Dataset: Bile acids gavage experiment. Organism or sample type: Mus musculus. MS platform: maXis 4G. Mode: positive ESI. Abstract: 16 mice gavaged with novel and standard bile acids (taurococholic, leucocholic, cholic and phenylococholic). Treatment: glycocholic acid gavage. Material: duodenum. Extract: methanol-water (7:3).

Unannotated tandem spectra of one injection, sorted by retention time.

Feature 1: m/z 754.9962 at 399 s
- 104.107:1693
- 184.072:1057
- 459.245:1204
- 460.247:367
- 496.338:9634
- 497.337:2456
- 498.339:559
- 518.319:10000
- 519.322:2524
- 520.322:452

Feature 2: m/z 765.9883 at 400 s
- 104.108:2477
- 184.073:1644
- 459.252:1104
- 460.268:284
- 478.315:449
- 485.265:289
- 496.340:4707
- 497.345:876
- 498.344:554
- 510.351:227
- 518.320:10000
- 519.323:3350
- 520.325:621
- 522.352:1432
- 523.354:731
- 544.336:982
- 545.344:209
- 546.343:215

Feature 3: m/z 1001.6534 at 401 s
- 104.107:860
- 184.072:7563
- 185.076:425
- 459.246:499
- 480.309:388
- 496.337:2329
- 497.342:564
- 504.341:269
- 518.318:5122
- 519.322:2102
- 520.333:622
- 522.353:10000
- 523.356:3047
- 524.272:224
- 524.361:374
- 544.327:236

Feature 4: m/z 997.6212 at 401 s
- 104.107:1327
- 184.072:4836
- 185.077:244
- 339.287:323
- 459.245:809
- 460.249:223
- 478.333:266
- 480.311:640
- 496.337:4146
- 497.339:2881
- 498.342:1941
- 499.345:304
- 502.284:255
- 518.318:10000
- 519.321:2581
- 520.334:610
- 522.353:5605
- 523.354:645
- 544.335:301
- 993.687:409
- 994.684:272

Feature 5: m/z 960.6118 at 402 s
- 339.287:3186
- 340.291:643
- 419.253:311
- 462.295:1780
- 463.299:447
- 480.306:10000
- 481.309:2656
- 482.312:538

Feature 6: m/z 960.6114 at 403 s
- 184.073:329
- 216.061:200
- 339.287:2856
- 340.290:675
- 419.253:294
- 462.296:1677
- 463.298:477
- 480.306:10000
- 481.310:2898
- 482.314:436
- 522.353:2216
- 523.356:634

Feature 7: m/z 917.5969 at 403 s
- 216.060:345
- 284.295:248
- 308.290:210
- 339.287:4624
- 340.292:942
- 419.255:526
- 420.282:315
- 438.296:5034
- 439.298:1311
- 440.297:202
- 462.295:2207
- 463.300:586
- 480.306:10000
- 481.309:2666
- 482.314:503
- 482.359:219

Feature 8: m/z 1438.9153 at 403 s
- 339.291:207
- 462.296:267
- 480.306:9551
- 481.309:2438
- 482.309:426
- 482.360:287
- 496.336:1726
- 497.339:435
- 502.289:250
- 518.324:303
- 522.352:10000
- 523.357:2329
- 524.361:330
- 959.605:1812
- 960.608:1074
- 961.614:221

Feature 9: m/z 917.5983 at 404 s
- 198.051:252
- 216.065:405
- 266.279:312
- 284.292:307
- 308.289:219
- 339.287:4517
- 340.289:837
- 398.331:211
- 419.251:484
- 420.288:341
- 438.295:4753
- 439.300:992
- 462.295:1967
- 463.298:637
- 480.305:10000
- 481.309:2289
- 482.310:395
- 482.352:478

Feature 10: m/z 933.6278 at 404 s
- 104.108:555
- 184.072:1070
- 313.274:234
- 438.291:891
- 478.326:433
- 496.336:10000
- 497.339:2778
- 498.342:487
- 544.327:211

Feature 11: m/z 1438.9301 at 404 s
- 480.306:1204
- 481.307:305
- 522.353:10000
- 523.355:3193
- 524.361:409
- 1001.652:281

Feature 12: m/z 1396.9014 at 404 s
- 438.300:743
- 462.290:296
- 480.304:5781
- 481.307:1071
- 482.311:374
- 496.331:225
- 522.353:10000
- 523.355:2534
- 524.358:431
- 917.606:212
- 918.617:206
- 959.597:463
- 959.654:236
- 960.614:341

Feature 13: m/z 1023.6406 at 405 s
- 104.108:1648
- 105.110:219
- 184.072:1222
- 485.264:656
- 486.265:249
- 496.339:797
- 497.340:765
- 498.344:493
- 499.347:211
- 502.324:423
- 504.337:283
- 518.322:461
- 522.350:6538
- 523.355:3538
- 524.360:810
- 544.333:10000
- 545.334:2673
- 546.345:701
- 1019.686:500
- 1020.691:320

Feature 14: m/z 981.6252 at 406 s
- 104.107:1631
- 184.072:715
- 327.296:252
- 462.294:209
- 480.311:822
- 481.303:581
- 481.344:275
- 482.306:207
- 482.355:373
- 485.262:1581
- 486.269:475
- 496.332:677
- 497.340:579
- 502.295:1324
- 503.293:570
- 504.296:216
- 504.342:336
- 518.318:275
- 519.319:238
- 522.352:1375
- 523.356:447
- 544.335:10000
- 545.339:3943
- 546.349:1222
- 547.359:238

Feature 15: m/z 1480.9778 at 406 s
- 104.105:214
- 480.338:326
- 496.342:458
- 522.273:332
- 522.352:10000
- 523.355:2827
- 524.353:559
- 544.333:346
- 960.668:224
- 975.650:319
- 1001.653:1923
- 1002.595:349
- 1002.652:1417
- 1003.671:559
- 1004.658:237
- 1026.991:214
- 1043.597:434
- 1043.696:6948
- 1044.717:3271
- 1045.700:1157
- 1045.739:787

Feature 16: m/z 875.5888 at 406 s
- 104.107:1338
- 156.014:287
- 184.072:645
- 249.156:311
- 266.283:1392
- 284.293:1080
- 285.286:497
- 420.284:674
- 421.288:421
- 438.293:10000
- 439.302:2715
- 440.299:382
- 485.252:306
- 504.370:339
- 518.310:344
- 522.343:1669
- 523.358:296
- 544.337:1008
- 625.461:292

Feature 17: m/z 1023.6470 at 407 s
- 104.107:1456
- 105.110:245
- 184.072:919
- 480.337:225
- 485.258:576
- 496.335:721
- 497.341:787
- 498.348:349
- 502.323:863
- 503.325:356
- 504.335:322
- 505.339:206
- 522.268:205
- 522.353:6216
- 523.356:2429
- 524.364:645
- 544.336:10000
- 545.339:3455
- 546.339:471
- 1019.693:413
- 1020.702:278

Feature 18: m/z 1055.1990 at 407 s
- 104.110:561
- 438.298:264
- 480.304:2175
- 481.306:771
- 496.326:216
- 522.353:5718
- 523.356:1984
- 524.356:312
- 525.360:231
- 544.332:10000
- 545.339:3936
- 546.337:620
- 547.340:220
- 572.351:287
- 1043.699:1375
- 1044.708:526
- 1045.718:351
- 1053.692:335

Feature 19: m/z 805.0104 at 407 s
- 86.097:784
- 104.108:2847
- 141.092:424
- 209.124:407
- 389.202:365
- 480.335:371
- 485.263:765
- 486.260:532
- 522.349:1196
- 523.348:712
- 532.327:472
- 544.333:10000
- 545.336:4592
- 546.340:729
- 547.354:497

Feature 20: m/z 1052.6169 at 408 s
- 104.108:1400
- 184.073:428
- 480.305:1466
- 481.306:343
- 485.261:693
- 496.339:267
- 522.352:2864
- 523.355:1022
- 524.358:408
- 532.335:249
- 544.333:10000
- 545.338:2832
- 546.342:536

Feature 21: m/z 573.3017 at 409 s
- 81.074:536
- 86.097:457
- 95.087:408
- 97.103:457
- 98.984:408
- 104.108:1054
- 105.114:335
- 109.100:500
- 110.107:341
- 125.000:771
- 127.039:241
- 146.982:460
- 155.009:1617
- 166.063:250
- 169.099:317
- 184.073:8726
- 185.077:1014
- 240.239:378
- 258.102:314
- 261.017:247
- 261.040:381
- 313.271:10000
- 314.277:1959
- 317.059:314
- 337.270:326
- 385.272:259
- 386.267:235
- 389.292:320

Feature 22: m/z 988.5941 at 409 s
- 104.106:1227
- 105.112:311
- 136.078:409
- 184.071:1552
- 339.289:5298
- 340.280:760
- 340.311:402
- 341.298:307
- 365.307:358
- 419.258:493
- 462.296:2676
- 463.300:446
- 480.309:10000
- 480.338:9863
- 481.309:2974
- 481.340:2308
- 482.314:720
- 482.351:699
- 496.327:602
- 504.352:314
- 509.333:301
- 510.354:2954
- 511.357:1115
- 522.351:9307
- 523.359:2830
- 524.352:304
- 544.336:1511
- 545.333:568

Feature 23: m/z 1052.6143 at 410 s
- 104.108:1310
- 184.072:593
- 339.282:253
- 462.299:277
- 480.309:841
- 481.347:245
- 485.263:884
- 522.351:2465
- 523.357:688
- 531.273:226
- 532.330:450
- 542.255:216
- 544.332:10000
- 545.336:3337
- 546.339:669
- 572.366:558
- 573.376:226

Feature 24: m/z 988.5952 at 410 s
- 104.108:1061
- 184.073:935
- 339.289:1332
- 340.290:344
- 462.291:576
- 463.301:443
- 480.305:2418
- 480.343:1350
- 481.311:347
- 481.342:489
- 504.350:317
- 510.355:740
- 518.314:235
- 522.351:10000
- 523.354:2517
- 524.355:480
- 544.329:707
- 545.325:215
- 553.256:220

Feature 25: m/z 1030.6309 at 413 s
- 104.110:1044
- 106.054:266
- 184.069:1157
- 339.286:516
- 464.309:400
- 485.263:366
- 496.320:205
- 502.322:260
- 504.343:626
- 506.321:284
- 507.345:240
- 508.371:914
- 510.352:1614
- 511.354:601
- 518.317:704
- 522.264:262
- 522.354:10000
- 523.359:3950
- 524.300:587
- 524.361:469
- 525.292:408
- 530.341:207
- 532.343:254
- 544.333:1044
- 553.248:236
- 572.361:554

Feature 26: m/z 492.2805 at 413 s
- 83.081:579
- 86.097:493
- 95.084:938
- 96.091:493
- 98.986:2769
- 99.991:477
- 104.107:3823
- 105.074:579
- 113.059:540
- 120.962:594
- 125.001:1001
- 135.006:477
- 151.100:587
- 155.008:2354
- 161.120:469
- 163.011:516
- 163.147:493
- 164.004:657
- 184.073:10000
- 195.002:962
- 258.105:782
- 269.988:602
- 313.272:790
- 327.291:876
- 337.278:626
- 338.273:587
- 447.252:1478
- 478.324:587

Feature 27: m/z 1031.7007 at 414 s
- 104.108:969
- 106.048:348
- 184.072:1265
- 337.277:682
- 339.291:1022
- 340.297:635
- 419.252:464
- 464.310:623
- 491.259:298
- 504.331:253
- 508.370:739
- 509.378:320
- 510.350:4028
- 511.352:1781
- 518.320:478
- 522.284:301
- 522.351:10000
- 523.359:2632
- 524.286:1295
- 524.359:1132
- 532.289:345
- 532.331:933
- 533.340:301
- 544.332:1034
- 548.367:424
- 570.351:724
- 572.364:306
- 1031.690:905

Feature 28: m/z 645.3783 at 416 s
- 95.070:214
- 104.105:236
- 108.044:247
- 122.062:1008
- 140.070:1213
- 152.071:1777
- 153.073:251
- 170.084:438
- 188.090:4724
- 189.093:511
- 206.104:1143
- 220.039:623
- 243.024:236
- 286.996:269
- 294.065:649
- 341.303:10000
- 342.270:220
- 342.306:2490
- 343.308:434
- 351.242:205
- 532.336:222
- 542.319:823
- 560.337:1967
- 561.326:209
- 562.333:231
- 590.344:333
- 608.346:405
- 645.380:218

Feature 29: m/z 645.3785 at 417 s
- 122.062:1137
- 128.074:267
- 134.059:397
- 140.071:1082
- 141.075:374
- 152.072:2382
- 170.083:1292
- 188.091:4873
- 206.101:1097
- 207.102:432
- 220.038:1125
- 224.109:479
- 239.122:267
- 276.060:345
- 294.073:760
- 341.304:10000
- 342.309:2175
- 463.221:656
- 467.335:255
- 473.259:305
- 505.225:322
- 542.324:1105
- 543.318:412
- 560.328:2112
- 561.331:1166
- 590.346:395
- 608.358:673
- 643.278:342

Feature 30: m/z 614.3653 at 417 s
- 98.985:638
- 104.109:546
- 122.057:487
- 139.046:504
- 146.991:605
- 158.077:597
- 160.023:555
- 206.050:487
- 208.106:513
- 215.181:487
- 220.039:1580
- 278.108:487
- 317.018:622
- 335.226:487
- 337.268:479
- 339.294:3486
- 340.288:1075
- 341.303:10000
- 342.307:3201
- 351.236:588
- 367.147:546
- 367.184:504
- 381.150:689
- 437.201:807
- 438.194:681
- 579.236:521

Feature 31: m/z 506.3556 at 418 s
- 81.070:428
- 86.099:1238
- 93.072:322
- 95.088:803
- 97.102:216
- 98.985:1009
- 104.108:4590
- 109.105:713
- 121.101:499
- 125.000:1498
- 133.102:252
- 149.132:271
- 155.010:861
- 173.020:530
- 176.996:216
- 181.027:1509
- 184.072:10000
- 195.004:598
- 229.049:212
- 240.097:989
- 261.213:219
- 263.237:345
- 313.269:360
- 327.286:351
- 337.270:4268
- 365.304:517
- 447.229:241
- 506.356:812

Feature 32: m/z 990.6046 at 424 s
- 164.006:280
- 195.003:240
- 216.058:352
- 313.276:435
- 337.267:263
- 341.303:10000
- 342.308:2185
- 343.307:411
- 461.264:233
- 482.320:2593
- 483.328:482
- 484.315:277
- 496.337:214
- 504.304:3098
- 505.306:1471
- 506.362:214
- 507.267:1395
- 507.320:303
- 508.272:362
- 510.350:886
- 511.355:263
- 512.304:298

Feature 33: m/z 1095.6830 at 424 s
- 123.078:375
- 146.986:414
- 147.075:403
- 158.084:380
- 176.090:744
- 184.072:464
- 208.034:470
- 220.043:436
- 274.068:380
- 341.303:1750
- 342.310:1119
- 482.313:386
- 504.300:481
- 522.354:509
- 531.252:369
- 548.320:531
- 560.336:3931
- 561.341:1449
- 578.350:632
- 596.352:2064
- 597.352:677
- 598.373:419
- 614.363:10000
- 615.362:2830
- 616.365:1677
- 617.282:363
- 636.343:392
- 637.350:425

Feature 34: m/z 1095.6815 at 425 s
- 104.111:484
- 176.088:1290
- 184.069:1263
- 194.099:383
- 274.080:403
- 341.306:1149
- 342.310:632
- 487.275:659
- 496.335:491
- 505.371:390
- 524.316:632
- 524.368:2211
- 525.380:1223
- 542.326:410
- 545.378:383
- 546.350:1969
- 560.323:3689
- 561.320:659
- 578.367:1176
- 596.357:1122
- 597.355:625
- 614.370:10000
- 615.365:2627
- 745.393:410
- 966.826:497

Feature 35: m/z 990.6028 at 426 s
- 104.105:546
- 184.076:632
- 263.138:330
- 313.279:957
- 337.242:551
- 337.270:600
- 341.301:10000
- 342.305:1968
- 348.932:405
- 449.258:497
- 482.322:1649
- 483.228:476
- 494.307:357
- 496.347:503
- 504.248:373
- 504.307:4692
- 505.301:1816
- 506.303:362
- 507.261:2903
- 508.261:1146
- 508.359:373
- 524.379:876
- 546.303:676
- 546.352:3691
- 547.361:886
- 621.308:351
- 629.194:341
- 658.359:432

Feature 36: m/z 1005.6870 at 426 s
- 104.108:210
- 184.073:7207
- 185.076:398
- 341.306:248
- 506.360:235
- 524.290:219
- 524.369:10000
- 525.374:2625
- 526.378:498
- 546.353:703

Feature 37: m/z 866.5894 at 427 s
- 146.983:745
- 184.073:303
- 341.302:398
- 487.238:246
- 487.279:2432
- 488.278:928
- 518.323:349
- 524.377:341
- 525.375:270
- 546.353:10000
- 546.429:243
- 547.354:2003
- 548.351:235

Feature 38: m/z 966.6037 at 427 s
- 104.106:461
- 159.087:246
- 184.073:645
- 216.063:230
- 310.312:323
- 313.269:1190
- 314.271:534
- 341.303:10000
- 342.305:3018
- 343.303:342
- 343.337:238
- 393.239:230
- 421.269:265
- 444.367:227
- 464.305:1190
- 465.326:580
- 482.244:453
- 482.320:9561
- 483.328:2316
- 484.323:499
- 487.262:472
- 487.295:319
- 488.295:238
- 507.266:495
- 524.381:515
- 546.349:2327
- 547.356:826
- 552.846:230

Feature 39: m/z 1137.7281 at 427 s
- 104.106:349
- 111.040:298
- 131.086:380
- 184.072:3596
- 279.166:370
- 342.312:308
- 524.368:10000
- 525.377:4407
- 526.376:472
- 546.353:4211
- 547.357:1038
- 614.362:432
- 658.368:508

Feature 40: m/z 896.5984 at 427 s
- 86.098:560
- 104.112:370
- 105.110:216
- 146.982:1346
- 183.116:219
- 184.080:316
- 227.170:238
- 252.093:225
- 300.100:280
- 339.276:258
- 341.302:303
- 459.237:213
- 464.310:248
- 487.279:2812
- 488.276:699
- 489.262:357
- 524.365:428
- 527.289:222
- 546.250:377
- 546.351:10000
- 547.356:3262
- 548.360:837
- 549.367:216

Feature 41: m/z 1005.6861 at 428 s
- 184.072:6260
- 185.077:373
- 506.356:210
- 524.368:10000
- 525.370:2435
- 526.371:331
- 546.352:237

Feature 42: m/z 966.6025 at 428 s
- 216.062:276
- 313.273:324
- 341.303:5098
- 342.306:1154
- 421.266:515
- 464.310:1821
- 465.315:516
- 482.322:10000
- 483.325:2998
- 484.329:353
- 546.351:249

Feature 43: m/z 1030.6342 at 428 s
- 146.981:241
- 184.074:1853
- 482.327:450
- 487.277:670
- 488.297:229
- 524.370:1615
- 525.372:557
- 546.351:10000
- 547.352:2917
- 548.358:623

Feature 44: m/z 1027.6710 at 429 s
- 184.075:1065
- 185.077:210
- 313.292:217
- 341.307:320
- 464.336:349
- 482.331:1129
- 483.328:609
- 483.367:231
- 487.283:342
- 504.300:360
- 524.372:687
- 542.271:278
- 544.353:249
- 546.223:338
- 546.352:10000
- 547.354:3142
- 548.368:680

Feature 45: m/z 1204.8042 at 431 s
- 341.305:306
- 464.307:437
- 482.321:10000
- 483.322:3032
- 484.331:684
- 963.643:3228
- 964.654:1497
- 965.636:767
- 966.658:239

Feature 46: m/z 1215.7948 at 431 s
- 341.305:416
- 464.310:658
- 476.147:238
- 482.325:10000
- 483.326:2140
- 484.330:576
- 504.230:342
- 504.308:6226
- 505.265:621
- 505.302:1371
- 506.304:294
- 734.573:959
- 735.570:587
- 736.567:345
- 963.639:2471
- 964.647:1509
- 965.624:464
- 985.624:1527
- 986.620:1274
- 987.613:598

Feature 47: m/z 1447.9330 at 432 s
- 341.302:272
- 464.313:338
- 482.321:10000
- 483.325:2839
- 484.324:445
- 963.639:2262
- 964.641:1438
- 965.651:297

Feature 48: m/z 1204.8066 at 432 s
- 464.308:448
- 465.308:282
- 482.259:457
- 482.321:10000
- 483.325:4456
- 484.316:278
- 484.341:315
- 524.367:598
- 546.340:436
- 760.552:245
- 963.559:345
- 963.654:2949
- 964.642:1888
- 965.644:875

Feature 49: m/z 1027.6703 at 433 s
- 104.108:923
- 487.278:593
- 524.367:1086
- 546.352:10000
- 547.352:2394
- 548.356:352

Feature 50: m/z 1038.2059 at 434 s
- 104.107:513
- 184.071:411
- 524.368:9858
- 525.372:2654
- 526.371:728
- 527.381:225
- 546.288:341
- 546.350:10000
- 547.356:2329
- 548.350:624
- 627.462:254
- 1027.668:308
- 1028.660:345

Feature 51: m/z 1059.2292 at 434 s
- 104.108:558
- 524.368:10000
- 525.372:2812
- 526.332:212
- 526.387:583
- 546.352:2812
- 547.350:1042
- 1047.737:3821
- 1048.742:2322
- 1049.747:712
- 1050.761:212
